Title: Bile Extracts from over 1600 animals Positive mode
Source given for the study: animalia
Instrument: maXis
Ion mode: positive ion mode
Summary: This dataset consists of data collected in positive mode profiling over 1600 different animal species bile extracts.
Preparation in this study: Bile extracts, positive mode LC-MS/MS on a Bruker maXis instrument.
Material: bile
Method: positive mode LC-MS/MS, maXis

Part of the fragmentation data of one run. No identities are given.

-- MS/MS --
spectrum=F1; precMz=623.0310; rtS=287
# peak_mz | rel_int [%]
540.0063 | 100
623.0306 | 91
477.9890 | 37
558.0153 | 35
475.9920 | 23
393.9681 | 23
455.9868 | 19
413.9764 | 15
415.9726 | 13
331.9522 | 12
541.0082 | 11
351.9593 | 8
289.9419 | 7
457.9829 | 5
353.9525 | 5
478.9920 | 5
559.0178 | 4
395.9700 | 4
287.9479 | 4
269.9382 | 4
373.9579 | 4
329.9621 | 4

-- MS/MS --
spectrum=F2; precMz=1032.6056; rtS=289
# peak_mz | rel_int [%]
464.2837 | 100
465.2844 | 29
500.3023 | 28
482.2954 | 25
522.2856 | 24
483.2958 | 11
501.3084 | 10
466.2800 | 9
544.2461 | 9
504.2759 | 8
544.2745 | 8
965.5015 | 6
417.3318 | 6
545.2798 | 5
523.2887 | 5
524.2905 | 4
339.2649 | 4
462.2655 | 4
538.2906 | 4
538.2640 | 4
560.2662 | 3
467.2820 | 3

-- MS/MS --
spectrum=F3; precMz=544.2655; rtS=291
# peak_mz | rel_int [%]
544.2665 | 100
526.2546 | 5
541.2509 | 4
124.9995 | 3
126.0245 | 3
399.3221 | 3
339.2571 | 3
184.0681 | 3
165.0912 | 3
363.2960 | 3
538.2121 | 2
542.2466 | 2
295.2094 | 2
510.2251 | 2
242.0184 | 2
524.2506 | 2
538.2620 | 2
475.2325 | 2
465.2916 | 2
429.2950 | 2
255.2136 | 2
215.1803 | 2

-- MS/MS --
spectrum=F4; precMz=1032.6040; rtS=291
# peak_mz | rel_int [%]
464.2826 | 100
465.2852 | 32
482.2844 | 23
500.3029 | 23
501.3013 | 12
522.2822 | 9
483.2861 | 9
466.2898 | 8
544.2672 | 6
399.3212 | 5
417.3413 | 5
480.2837 | 4
462.2600 | 4
502.2980 | 4
465.2156 | 4
126.0209 | 3
497.2737 | 3
504.2859 | 3
499.2901 | 3
479.2779 | 3
538.2841 | 3
339.2646 | 3

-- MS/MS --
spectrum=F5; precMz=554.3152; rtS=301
# peak_mz | rel_int [%]
246.0800 | 100
497.2224 | 27
184.0733 | 22
247.0820 | 13
373.2347 | 12
104.1086 | 11
498.2316 | 9
475.3407 | 7
218.0875 | 6
146.9788 | 5
281.2212 | 5
500.2890 | 5
464.2345 | 5
457.3268 | 5
248.0701 | 5
374.2404 | 4
199.1452 | 4
502.2963 | 4
282.2358 | 4
502.2567 | 3
499.2405 | 3
457.2870 | 3

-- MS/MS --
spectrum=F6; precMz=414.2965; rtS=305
# peak_mz | rel_int [%]
414.2948 | 100
109.1001 | 10
215.1788 | 9
184.0654 | 9
201.1497 | 8
187.1501 | 8
173.1173 | 7
175.1484 | 6
356.2830 | 6
119.0905 | 5
149.1319 | 5
293.2114 | 5
339.2814 | 5
147.1153 | 5
159.1118 | 5
255.1684 | 5
135.1133 | 5
325.2588 | 5
133.1000 | 5
255.2082 | 5
340.2632 | 4
339.2125 | 4

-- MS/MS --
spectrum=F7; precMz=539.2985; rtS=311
# peak_mz | rel_int [%]
441.3307 | 100
442.3362 | 34
184.0733 | 31
148.0034 | 16
459.3376 | 16
104.1077 | 8
442.2853 | 6
502.2516 | 6
185.0750 | 6
460.3511 | 6
413.2697 | 5
484.2376 | 5
395.2499 | 4
443.3203 | 4
457.3383 | 4
125.0037 | 4
150.0020 | 4
396.2475 | 3
414.2607 | 3
337.2430 | 3
365.2956 | 3
442.2401 | 3

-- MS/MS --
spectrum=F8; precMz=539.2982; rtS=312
# peak_mz | rel_int [%]
184.0724 | 100
441.3371 | 99
442.3376 | 39
148.0049 | 33
459.3360 | 23
104.1051 | 17
185.0710 | 16
484.2560 | 16
413.2607 | 15
502.2466 | 12
443.3327 | 9
460.3552 | 9
520.2499 | 8
485.2263 | 8
536.3368 | 7
457.3309 | 7
186.0761 | 6
439.3255 | 6
519.3418 | 6
395.2760 | 6
414.2450 | 6
150.0034 | 6

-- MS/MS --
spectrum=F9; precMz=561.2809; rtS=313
# peak_mz | rel_int [%]
184.0723 | 100
142.9373 | 66
104.1090 | 27
532.3079 | 9
559.2777 | 9
514.2929 | 8
141.0660 | 7
146.9791 | 7
184.0171 | 6
185.0763 | 6
142.8970 | 6
441.3326 | 6
375.2414 | 6
125.0016 | 5
532.2064 | 5
520.2308 | 5
203.1151 | 5
152.1471 | 4
197.1378 | 4
159.1114 | 4
355.1500 | 4
268.1412 | 4

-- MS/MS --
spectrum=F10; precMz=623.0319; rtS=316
# peak_mz | rel_int [%]
540.0060 | 100
623.0321 | 94
477.9898 | 45
558.0168 | 31
393.9685 | 25
455.9848 | 19
475.9928 | 18
413.9765 | 18
331.9526 | 14
415.9717 | 14
541.0137 | 11
291.9380 | 9
351.9604 | 8
457.9835 | 8
373.9704 | 7
395.9675 | 7
289.9420 | 7
287.9452 | 6
329.9583 | 5
349.9583 | 5
353.9543 | 5
559.0219 | 4

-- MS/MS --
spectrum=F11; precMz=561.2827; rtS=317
# peak_mz | rel_int [%]
561.2804 | 100
142.9394 | 39
184.0740 | 16
501.2512 | 2
559.3088 | 2
463.2957 | 2
383.2630 | 2
209.0248 | 2
441.3252 | 2
559.2319 | 2
311.0605 | 2
494.7418 | 2
295.1666 | 2
452.4344 | 2

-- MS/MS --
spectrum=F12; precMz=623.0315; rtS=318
# peak_mz | rel_int [%]
540.0060 | 100
623.0315 | 87
477.9874 | 42
558.0163 | 34
475.9944 | 27
393.9705 | 25
455.9850 | 21
415.9761 | 18
413.9761 | 16
331.9539 | 16
541.0078 | 13
351.9606 | 9
289.9392 | 9
395.9688 | 7
457.9771 | 6
353.9580 | 6
125.9912 | 6
309.9497 | 5
333.9483 | 5
373.9716 | 5
311.9419 | 5
416.9530 | 5

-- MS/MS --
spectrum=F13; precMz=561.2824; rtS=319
# peak_mz | rel_int [%]
142.9384 | 100
561.2781 | 35
184.0724 | 23
540.2668 | 18
522.2543 | 13
441.3370 | 9
442.3338 | 6
104.1079 | 5
459.3460 | 4
144.9319 | 4
160.9365 | 3
143.9416 | 3
107.0866 | 3
522.1509 | 3
522.1896 | 3
520.2389 | 3
109.0623 | 2
558.2781 | 2
143.0096 | 2
124.9865 | 2
358.2001 | 2
97.1022 | 2

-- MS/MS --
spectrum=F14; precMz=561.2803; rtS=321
# peak_mz | rel_int [%]
142.9386 | 100
184.0723 | 29
441.3275 | 15
522.2596 | 11
540.2707 | 8
540.1815 | 5
501.2573 | 5
104.1059 | 4
442.3242 | 4
144.9362 | 4
377.2626 | 4
124.9997 | 3
523.2627 | 3
184.0392 | 3
140.0664 | 3
160.9415 | 3
523.2241 | 3
146.9431 | 3
504.2231 | 3
377.2326 | 2
175.1505 | 2
300.2385 | 2

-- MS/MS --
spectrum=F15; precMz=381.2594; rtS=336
# peak_mz | rel_int [%]
381.2607 | 100
184.0738 | 23
209.1170 | 6
124.9984 | 5
250.1600 | 3
210.1138 | 2
218.1069 | 2
182.1610 | 2
284.0845 | 2
351.2380 | 2
188.1042 | 2
317.2055 | 2
123.0666 | 2
178.0653 | 2
225.1570 | 2
213.0794 | 2
185.1351 | 2
379.2367 | 2
185.0727 | 2
239.1051 | 2

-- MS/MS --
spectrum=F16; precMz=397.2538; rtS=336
# peak_mz | rel_int [%]
397.2577 | 100
335.1907 | 32
184.0717 | 26
379.2453 | 25
317.1750 | 21
347.2183 | 16
347.1906 | 11
336.1911 | 10
163.0134 | 7
209.1162 | 7
380.2442 | 6
125.0008 | 6
395.2445 | 6
395.2188 | 5
318.1838 | 4
358.2295 | 4
337.2143 | 3
349.2297 | 3
295.1594 | 3
365.2286 | 3
331.2047 | 3
355.2046 | 3

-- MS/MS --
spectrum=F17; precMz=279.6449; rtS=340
# peak_mz | rel_int [%]
184.0737 | 100
240.1004 | 67
124.9962 | 24
216.9772 | 24
181.0235 | 21
149.0144 | 19
228.9703 | 17
190.9612 | 13
112.9863 | 9
240.0681 | 9
198.9677 | 8
104.0958 | 8
191.0928 | 7
185.0651 | 7
233.1322 | 7
165.0179 | 6
239.9968 | 6
258.0230 | 6
210.0989 | 6
257.1148 | 6
273.0104 | 5
224.1005 | 5

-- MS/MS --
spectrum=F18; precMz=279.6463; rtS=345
# peak_mz | rel_int [%]
184.0735 | 100
228.9768 | 32
104.1066 | 26
216.9779 | 23
149.0143 | 17
240.0974 | 17
190.9606 | 12
167.0211 | 11
112.9895 | 9
198.9667 | 9
181.0251 | 8
131.0035 | 7
246.9921 | 5
172.9458 | 5
163.0207 | 5
124.9965 | 5
210.9742 | 4
185.0811 | 4
217.9866 | 4
258.0393 | 4
167.0480 | 4
186.0824 | 3

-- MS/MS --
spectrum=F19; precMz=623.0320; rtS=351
# peak_mz | rel_int [%]
540.0032 | 100
623.0334 | 95
477.9854 | 52
558.0178 | 33
475.9892 | 24
393.9662 | 23
415.9725 | 20
413.9734 | 19
455.9857 | 17
184.0712 | 15
331.9539 | 14
541.0103 | 14
351.9599 | 13
289.9389 | 8
373.9597 | 8
291.9512 | 6
353.9539 | 6
287.9452 | 6
204.9761 | 6
311.9459 | 6
478.9902 | 5
248.9788 | 5

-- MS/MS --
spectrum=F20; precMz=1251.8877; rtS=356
# peak_mz | rel_int [%]
184.0733 | 100
496.3364 | 62
756.5497 | 43
757.5527 | 21
497.3372 | 19
518.3250 | 18
104.1078 | 14
1251.8882 | 12
185.0819 | 7
758.5588 | 7
757.4604 | 5
756.4512 | 4
459.2427 | 4
498.3477 | 4
519.3175 | 4
778.5551 | 3
496.2347 | 3
756.3971 | 3
186.0590 | 2
779.5596 | 2
544.3416 | 2
545.3420 | 2

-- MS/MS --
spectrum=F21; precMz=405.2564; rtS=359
# peak_mz | rel_int [%]
184.0726 | 100
405.2605 | 98
124.9983 | 12
333.1519 | 10
185.0632 | 9
139.0709 | 7
184.0253 | 7
97.1100 | 7
262.2105 | 7
351.1614 | 7
124.1296 | 6
204.9828 | 6
282.1735 | 6
263.0985 | 5
331.1414 | 5
143.9791 | 5
307.1736 | 5
184.1156 | 5
178.0672 | 5
316.1675 | 5
196.1391 | 5
250.0841 | 5

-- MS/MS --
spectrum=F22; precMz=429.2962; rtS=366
# peak_mz | rel_int [%]
429.2980 | 100
184.0730 | 62
124.9980 | 12
317.1848 | 11
335.1993 | 8
184.0288 | 7
185.0694 | 6
118.0972 | 5
163.0051 | 5
242.0662 | 5
218.1581 | 4
419.2411 | 4
217.1039 | 4
370.1445 | 4

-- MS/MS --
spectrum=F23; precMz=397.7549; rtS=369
# peak_mz | rel_int [%]
335.1899 | 100
317.1766 | 67
184.0732 | 31
336.1938 | 23
163.0155 | 16
124.9968 | 15
318.1748 | 13
358.1981 | 11
331.2118 | 10
313.1979 | 9
337.1974 | 9
216.9792 | 7
283.2687 | 6
353.2035 | 5
317.2304 | 4
332.2180 | 4
321.1747 | 4
238.1532 | 4
354.2223 | 3
161.1320 | 3
319.1719 | 3
317.0507 | 3

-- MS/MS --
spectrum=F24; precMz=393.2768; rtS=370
# peak_mz | rel_int [%]
184.0727 | 100
290.2087 | 24
185.0791 | 10
291.2134 | 8
357.2706 | 7
184.0361 | 6
308.2199 | 5
364.2423 | 3
147.1180 | 3
124.9988 | 3
123.1099 | 3
262.2237 | 3
185.0504 | 3
290.1616 | 3
310.2156 | 3
325.2526 | 3
202.1502 | 2
365.2510 | 2
283.2443 | 2
391.1462 | 2

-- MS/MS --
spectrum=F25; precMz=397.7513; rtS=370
# peak_mz | rel_int [%]
335.1889 | 100
317.1780 | 74
184.0704 | 23
336.1912 | 21
163.0133 | 20
318.1771 | 19
331.2183 | 12
337.1913 | 7
358.2027 | 7
216.9838 | 6
185.0780 | 6
124.9865 | 6
125.0006 | 5
379.2353 | 5
338.2059 | 4
313.2039 | 4
123.1185 | 4
339.1887 | 4
119.0881 | 4
333.1393 | 4
353.2040 | 3
329.1778 | 3

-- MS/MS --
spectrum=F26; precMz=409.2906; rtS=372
# peak_mz | rel_int [%]
184.0714 | 100
409.2923 | 49
335.1874 | 45
339.2174 | 30
337.1956 | 23
317.1780 | 22
163.0185 | 21
291.2153 | 16
125.0003 | 15
290.2136 | 14
264.2591 | 12
185.0783 | 10
341.1565 | 10
191.0195 | 9
218.0472 | 9
184.0449 | 8
357.2117 | 7
149.0761 | 7
216.9832 | 7
356.2016 | 7
384.2128 | 6
198.9684 | 6

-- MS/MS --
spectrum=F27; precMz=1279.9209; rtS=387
# peak_mz | rel_int [%]
184.0722 | 100
524.3713 | 53
756.5509 | 39
757.5560 | 24
1279.9132 | 19
525.3713 | 16
104.1076 | 9
185.0769 | 6
778.5292 | 6
779.5413 | 5
546.3554 | 5
758.5503 | 5
506.3611 | 4
546.3124 | 3
804.5479 | 3
525.2801 | 2
756.3749 | 2
526.3710 | 2
547.3692 | 2
524.2327 | 2
487.2717 | 2
198.0819 | 2

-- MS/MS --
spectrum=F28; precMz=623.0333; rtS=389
# peak_mz | rel_int [%]
184.0733 | 100
540.0059 | 72
623.0335 | 66
558.0135 | 30
477.9875 | 30
475.9935 | 22
413.9753 | 13
393.9709 | 13
455.9912 | 12
415.9707 | 10
351.9569 | 8
331.9584 | 7
289.9438 | 7
541.0038 | 7
185.0767 | 6
395.9701 | 6
457.9824 | 6
478.9906 | 5
291.9379 | 5
287.9486 | 5
493.9952 | 5
371.9651 | 5

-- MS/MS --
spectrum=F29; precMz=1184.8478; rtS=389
# peak_mz | rel_int [%]
778.5377 | 100
779.5377 | 49
719.4582 | 22
184.0726 | 13
780.5491 | 13
595.4717 | 13
720.4688 | 12
778.3944 | 5
804.5405 | 5
596.4704 | 4
782.5862 | 4
780.4543 | 3
146.9764 | 3
599.5089 | 2
573.4750 | 2
721.4753 | 2
756.5480 | 2
805.5189 | 2

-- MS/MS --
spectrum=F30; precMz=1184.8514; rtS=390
# peak_mz | rel_int [%]
778.5353 | 100
779.5419 | 48
719.4655 | 27
184.0732 | 25
804.5536 | 16
146.9803 | 14
780.5345 | 11
595.4678 | 10
720.4678 | 10
546.3476 | 8
720.4315 | 6
596.4747 | 5
780.4841 | 4
779.3995 | 4
782.5804 | 4
805.5793 | 4
595.3913 | 4
621.4985 | 3
828.5267 | 3
599.4934 | 3
745.4706 | 3
780.4150 | 3
